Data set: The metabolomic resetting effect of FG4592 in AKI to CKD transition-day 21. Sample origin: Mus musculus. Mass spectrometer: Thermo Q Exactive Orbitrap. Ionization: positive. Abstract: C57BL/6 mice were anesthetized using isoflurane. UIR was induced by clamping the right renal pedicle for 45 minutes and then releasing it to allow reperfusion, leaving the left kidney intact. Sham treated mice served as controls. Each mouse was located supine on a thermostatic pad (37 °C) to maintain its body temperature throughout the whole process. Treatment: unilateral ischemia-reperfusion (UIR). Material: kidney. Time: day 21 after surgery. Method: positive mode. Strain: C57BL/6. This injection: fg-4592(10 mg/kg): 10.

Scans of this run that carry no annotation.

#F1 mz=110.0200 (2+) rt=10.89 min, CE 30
69.070 / 45; 77.999 / 38; 82.066 / 20; 86.007 / 32; 86.506 / 27; 87.004 / 999; 87.506 / 46; 88.004 / 32; 94.012 / 30; 96.010 / 347; 97.010 / 68; 98.512 / 161; 113.964 / 245; 131.974 / 189; 154.990 / 21

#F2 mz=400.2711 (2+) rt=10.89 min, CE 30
67.016 / 22; 69.070 / 22; 73.065 / 48; 75.734 / 21; 80.055 / 92; 87.044 / 56; 87.081 / 170; 89.060 / 999; 92.675 / 43; 94.096 / 20; 102.068 / 94; 111.044 / 23; 117.092 / 32; 124.081 / 40; 131.106 / 127; 133.086 / 495; 133.277 / 29; 146.094 / 39; 162.426 / 22; 177.112 / 140; 194.279 / 22; 243.156 / 25; 274.052 / 28; 283.175 / 29; 308.832 / 24; 331.542 / 28

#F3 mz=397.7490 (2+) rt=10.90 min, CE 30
56.306 / 23; 56.687 / 22; 65.671 / 27; 73.029 / 215; 73.065 / 42; 80.055 / 263; 87.044 / 155; 89.060 / 999; 92.675 / 59; 93.037 / 114; 102.068 / 271; 102.569 / 49; 109.101 / 26; 116.074 / 136; 119.052 / 59; 124.081 / 59; 133.086 / 595; 134.966 / 29; 145.067 / 52; 146.094 / 46; 160.100 / 34; 177.112 / 140; 203.053 / 210; 217.158 / 28; 248.990 / 26; 342.061 / 29

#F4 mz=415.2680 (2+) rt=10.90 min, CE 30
67.161 / 35; 69.739 / 37; 73.029 / 212; 80.055 / 192; 89.060 / 999; 93.037 / 52; 102.068 / 307; 116.389 / 41; 119.052 / 75; 119.085 / 88; 124.081 / 207; 133.086 / 792; 146.094 / 68; 155.099 / 195; 160.101 / 49; 177.112 / 259; 299.157 / 60; 311.157 / 165; 312.160 / 75; 512.669 / 45

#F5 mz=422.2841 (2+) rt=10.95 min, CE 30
62.853 / 24; 69.070 / 45; 73.065 / 40; 80.055 / 102; 82.194 / 29; 85.447 / 24; 87.044 / 148; 87.081 / 212; 89.060 / 999; 101.378 / 25; 102.068 / 43; 124.081 / 43; 131.107 / 141; 133.086 / 518; 177.111 / 162; 246.166 / 28; 317.204 / 29; 361.217 / 30

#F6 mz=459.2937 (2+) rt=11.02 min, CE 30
67.005 / 39; 67.119 / 37; 73.029 / 183; 74.413 / 36; 80.055 / 302; 87.044 / 199; 89.060 / 979; 92.674 / 63; 93.037 / 55; 102.068 / 411; 110.772 / 43; 119.052 / 52; 124.080 / 238; 133.086 / 999; 146.094 / 79; 155.098 / 159; 177.112 / 338; 177.429 / 37; 197.755 / 45; 228.126 / 208; 237.758 / 54; 260.098 / 47; 321.966 / 45; 325.290 / 50; 347.130 / 73; 375.124 / 230; 417.237 / 189; 505.889 / 46; 548.847 / 48; 801.644 / 56

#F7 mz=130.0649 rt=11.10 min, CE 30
84.045 / 999; 84.081 / 42; 85.048 / 25; 87.004 / 226; 96.010 / 85; 113.964 / 37

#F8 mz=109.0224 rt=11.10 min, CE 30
67.055 / 23; 77.999 / 39; 86.007 / 98; 87.004 / 999; 94.012 / 42; 96.010 / 259

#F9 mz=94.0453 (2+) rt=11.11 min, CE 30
53.039 / 176; 53.998 / 22; 54.035 / 87; 59.522 / 48; 67.055 / 90; 68.527 / 81; 71.030 / 999; 71.530 / 140; 72.028 / 54; 78.037 / 47; 80.035 / 559; 80.535 / 84; 81.034 / 59; 82.537 / 359; 83.038 / 40; 87.043 / 22; 91.055 / 336; 91.543 / 110; 92.044 / 25; 92.058 / 53; 94.045 / 59; 100.024 / 47; 105.045 / 120; 118.035 / 55

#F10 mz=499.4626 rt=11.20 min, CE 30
228.232 / 115; 253.232 / 117; 254.228 / 999; 255.232 / 90; 499.464 / 65

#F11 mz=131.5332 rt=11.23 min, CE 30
69.070 / 32; 84.045 / 29; 85.048 / 68; 86.060 / 21; 86.097 / 999; 87.004 / 221; 88.005 / 244; 89.002 / 62; 90.055 / 21; 96.010 / 48; 97.010 / 387; 98.007 / 98; 106.015 / 48; 111.020 / 44; 113.964 / 30; 115.964 / 47

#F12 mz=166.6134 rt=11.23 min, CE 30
84.960 / 120; 102.971 / 31; 120.081 / 999; 121.084 / 104; 131.049 / 30; 134.096 / 48; 138.081 / 503; 142.967 / 68; 143.997 / 22; 149.023 / 93; 149.060 / 22

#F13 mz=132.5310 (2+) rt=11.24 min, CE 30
69.070 / 35; 86.097 / 999; 87.100 / 64; 88.005 / 153; 88.022 / 34; 89.002 / 105; 97.010 / 230; 98.007 / 186; 99.512 / 149; 100.510 / 114; 106.015 / 30; 107.013 / 27; 108.518 / 63; 109.515 / 61; 111.020 / 36; 112.018 / 26; 115.964 / 24; 117.960 / 21; 135.970 / 21

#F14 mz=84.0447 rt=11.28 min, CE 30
56.050 / 178; 84.045 / 999

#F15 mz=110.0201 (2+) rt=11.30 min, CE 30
68.050 / 22; 69.070 / 39; 77.999 / 27; 86.007 / 35; 86.506 / 24; 87.004 / 999; 87.506 / 52; 88.004 / 45; 94.012 / 34; 96.010 / 338; 96.511 / 22; 97.010 / 85; 98.512 / 173; 113.964 / 230; 131.974 / 200

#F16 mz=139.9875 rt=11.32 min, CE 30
56.966 / 56; 74.097 / 46; 94.065 / 39; 98.060 / 21; 98.984 / 188; 100.076 / 999; 112.039 / 23; 112.076 / 22; 116.972 / 82

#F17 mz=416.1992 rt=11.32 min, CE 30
184.099 / 628; 185.103 / 21; 211.122 / 144; 216.071 / 248; 268.193 / 999; 268.222 / 21; 269.196 / 133; 300.166 / 21; 331.098 / 515; 332.102 / 65

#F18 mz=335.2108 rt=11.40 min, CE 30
70.066 / 30; 132.102 / 49; 146.117 / 42; 228.232 / 270; 229.235 / 80; 272.258 / 999; 273.261 / 300; 316.285 / 29; 335.212 / 193

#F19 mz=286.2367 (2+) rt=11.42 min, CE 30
57.071 / 55; 62.061 / 277; 71.086 / 29; 81.070 / 141; 88.076 / 66; 92.674 / 37; 95.086 / 31; 102.092 / 999; 103.095 / 50; 123.117 / 403; 124.120 / 39; 128.107 / 34; 145.049 / 152; 183.029 / 234; 206.101 / 41; 244.263 / 36; 270.279 / 306; 271.282 / 60; 286.238 / 140; 388.305 / 783; 389.308 / 194; 510.415 / 123; 511.421 / 32

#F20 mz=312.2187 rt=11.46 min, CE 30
184.099 / 107; 197.107 / 66; 225.138 / 79; 228.125 / 999; 229.133 / 130; 255.149 / 156; 281.201 / 78

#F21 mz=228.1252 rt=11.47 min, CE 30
55.935 / 30; 69.070 / 20; 83.086 / 21; 86.097 / 21; 95.086 / 24; 105.935 / 21; 109.101 / 30; 116.952 / 24; 117.960 / 23; 118.967 / 22; 119.975 / 188; 123.945 / 70; 128.951 / 93; 134.962 / 85; 142.991 / 30; 146.961 / 179; 153.956 / 28; 163.940 / 218; 163.964 / 230; 169.976 / 29; 181.951 / 513; 181.974 / 90; 183.112 / 23; 184.099 / 117; 186.956 / 74; 197.107 / 999; 198.110 / 92; 204.967 / 75; 228.125 / 653

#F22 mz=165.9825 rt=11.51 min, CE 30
84.960 / 39; 120.081 / 999; 121.084 / 24; 131.049 / 35; 142.967 / 74; 149.023 / 34

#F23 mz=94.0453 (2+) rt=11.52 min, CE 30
53.039 / 140; 53.998 / 38; 54.035 / 109; 59.522 / 83; 67.055 / 75; 68.527 / 92; 71.030 / 999; 71.530 / 127; 72.028 / 68; 78.037 / 63; 80.035 / 614; 80.535 / 72; 81.034 / 64; 82.538 / 281; 83.038 / 49; 91.055 / 369; 91.543 / 85; 92.058 / 57; 94.045 / 36; 96.053 / 37; 100.025 / 40; 105.045 / 94; 118.035 / 46

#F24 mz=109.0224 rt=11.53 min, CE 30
67.055 / 21; 77.999 / 34; 82.065 / 20; 86.007 / 104; 87.004 / 999; 94.012 / 44; 95.012 / 25; 96.010 / 248

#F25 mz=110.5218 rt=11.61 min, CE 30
55.055 / 54; 68.050 / 44; 69.070 / 163; 72.938 / 30; 77.999 / 37; 82.066 / 27; 83.061 / 27; 87.004 / 999; 88.005 / 144; 94.012 / 26; 96.010 / 384; 97.010 / 291; 106.015 / 52

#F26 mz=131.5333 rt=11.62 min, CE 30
69.070 / 36; 78.999 / 26; 84.045 / 30; 85.048 / 73; 86.097 / 999; 87.004 / 210; 88.005 / 454; 89.002 / 112; 90.055 / 21; 95.012 / 22; 96.010 / 50; 97.010 / 700; 98.007 / 167; 100.015 / 33; 104.018 / 20; 106.015 / 94; 107.013 / 22; 111.020 / 77; 113.964 / 37; 115.964 / 83; 116.972 / 30

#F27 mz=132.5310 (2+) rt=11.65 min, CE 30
69.070 / 39; 86.097 / 999; 87.100 / 69; 88.005 / 208; 88.022 / 32; 89.002 / 152; 97.010 / 417; 97.512 / 35; 98.007 / 339; 98.508 / 32; 99.006 / 29; 99.512 / 232; 100.510 / 169; 101.012 / 22; 106.015 / 97; 107.013 / 65; 108.518 / 129; 109.515 / 112; 111.020 / 34; 112.018 / 29; 115.964 / 52; 116.972 / 21; 117.960 / 40; 135.970 / 32; 138.979 / 22; 140.975 / 22

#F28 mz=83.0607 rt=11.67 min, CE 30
55.019 / 28; 55.055 / 108; 56.050 / 999; 61.029 / 53; 74.061 / 31; 74.097 / 64; 76.890 / 23; 83.061 / 380

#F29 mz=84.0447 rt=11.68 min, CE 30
56.050 / 180; 59.050 / 6; 84.045 / 999

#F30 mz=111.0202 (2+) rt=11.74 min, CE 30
55.055 / 76; 68.050 / 71; 69.070 / 249; 72.938 / 30; 77.999 / 29; 82.066 / 24; 83.050 / 24; 83.061 / 53; 87.004 / 999; 87.506 / 86; 88.004 / 236; 88.503 / 177; 89.002 / 27; 94.012 / 30; 94.029 / 24; 96.010 / 370; 96.511 / 42; 97.010 / 599; 97.508 / 43; 98.007 / 97; 98.512 / 149; 99.014 / 26; 99.512 / 72; 100.011 / 27; 105.015 / 26; 106.015 / 102; 108.518 / 32; 113.964 / 237; 115.964 / 98; 116.972 / 37; 131.974 / 221; 133.974 / 78

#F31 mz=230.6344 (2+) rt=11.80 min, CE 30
51.608 / 70; 52.293 / 96; 57.071 / 758; 59.142 / 74; 59.993 / 65; 67.410 / 77; 67.910 / 73; 71.086 / 601; 72.045 / 343; 72.081 / 119; 86.097 / 147; 90.627 / 78; 92.675 / 109; 101.879 / 70; 121.972 / 122; 135.978 / 77; 144.080 / 96; 145.101 / 124; 157.101 / 186; 157.122 / 96; 160.060 / 112; 165.963 / 382; 189.091 / 139; 189.126 / 159; 212.090 / 122; 213.091 / 102; 228.125 / 999; 229.128 / 132; 241.657 / 87; 259.090 / 405; 285.108 / 102; 334.034 / 84; 338.184 / 83; 396.750 / 84

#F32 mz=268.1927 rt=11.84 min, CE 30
136.062 / 26; 183.091 / 25; 184.099 / 999; 185.107 / 425; 211.123 / 330; 212.126 / 31; 253.169 / 48; 268.193 / 135

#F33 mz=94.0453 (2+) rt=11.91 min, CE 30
53.039 / 158; 53.998 / 89; 54.035 / 137; 59.522 / 111; 67.055 / 70; 68.527 / 67; 71.030 / 999; 71.530 / 85; 72.028 / 74; 78.037 / 44; 80.035 / 568; 80.535 / 60; 81.034 / 46; 82.538 / 247; 83.038 / 56; 89.040 / 25; 91.055 / 352; 91.543 / 82; 92.058 / 49; 96.053 / 20; 100.024 / 65; 105.045 / 130; 118.035 / 25

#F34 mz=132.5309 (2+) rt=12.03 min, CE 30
69.070 / 34; 78.999 / 30; 79.997 / 29; 86.097 / 999; 87.100 / 61; 88.005 / 403; 88.503 / 21; 89.002 / 305; 89.504 / 25; 90.001 / 31; 97.010 / 802; 97.512 / 54; 98.007 / 583; 98.509 / 37; 99.006 / 53; 99.512 / 375; 100.014 / 31; 100.510 / 327; 101.011 / 33; 101.509 / 36; 104.017 / 29; 106.015 / 124; 107.013 / 103; 108.518 / 237; 109.020 / 26; 109.515 / 181; 111.020 / 63; 112.018 / 48; 115.964 / 105; 116.972 / 49; 117.960 / 69; 118.967 / 22; 135.970 / 66; 138.980 / 42; 140.975 / 33

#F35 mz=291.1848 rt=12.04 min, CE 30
248.130 / 17; 291.185 / 999

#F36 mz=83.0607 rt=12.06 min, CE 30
55.018 / 28; 55.055 / 126; 56.050 / 999; 57.034 / 29; 58.928 / 27; 74.060 / 25; 74.097 / 47; 83.061 / 358

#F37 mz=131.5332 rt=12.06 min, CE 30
69.070 / 26; 78.999 / 27; 84.045 / 20; 85.048 / 60; 86.097 / 677; 87.004 / 187; 88.004 / 530; 89.002 / 119; 96.010 / 65; 97.010 / 999; 98.007 / 232; 100.015 / 32; 104.017 / 20; 106.015 / 165; 107.013 / 46; 111.020 / 108; 112.018 / 30; 113.964 / 35; 115.964 / 115; 116.972 / 40; 117.960 / 31

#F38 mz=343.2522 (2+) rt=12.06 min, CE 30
50.556 / 27; 57.071 / 42; 58.066 / 38; 58.205 / 21; 66.828 / 23; 81.070 / 118; 84.081 / 32; 85.101 / 28; 88.305 / 27; 99.045 / 31; 102.022 / 28; 115.039 / 34; 115.185 / 26; 123.117 / 211; 145.049 / 33; 154.330 / 26; 155.613 / 29; 159.065 / 152; 173.042 / 26; 184.073 / 36; 207.664 / 53; 216.122 / 197; 236.193 / 999; 236.695 / 281; 249.201 / 37; 270.280 / 288; 271.282 / 45; 301.141 / 281; 302.144 / 196; 302.174 / 49; 388.304 / 373; 389.309 / 53; 510.413 / 36

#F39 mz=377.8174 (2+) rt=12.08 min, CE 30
84.081 / 233; 102.092 / 207; 123.117 / 216; 166.159 / 49; 234.177 / 999; 234.679 / 289; 284.185 / 144; 285.189 / 21; 288.290 / 80; 302.196 / 265; 303.198 / 24; 337.168 / 27; 424.305 / 58

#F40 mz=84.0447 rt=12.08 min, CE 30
56.050 / 185; 59.050 / 5; 84.045 / 999
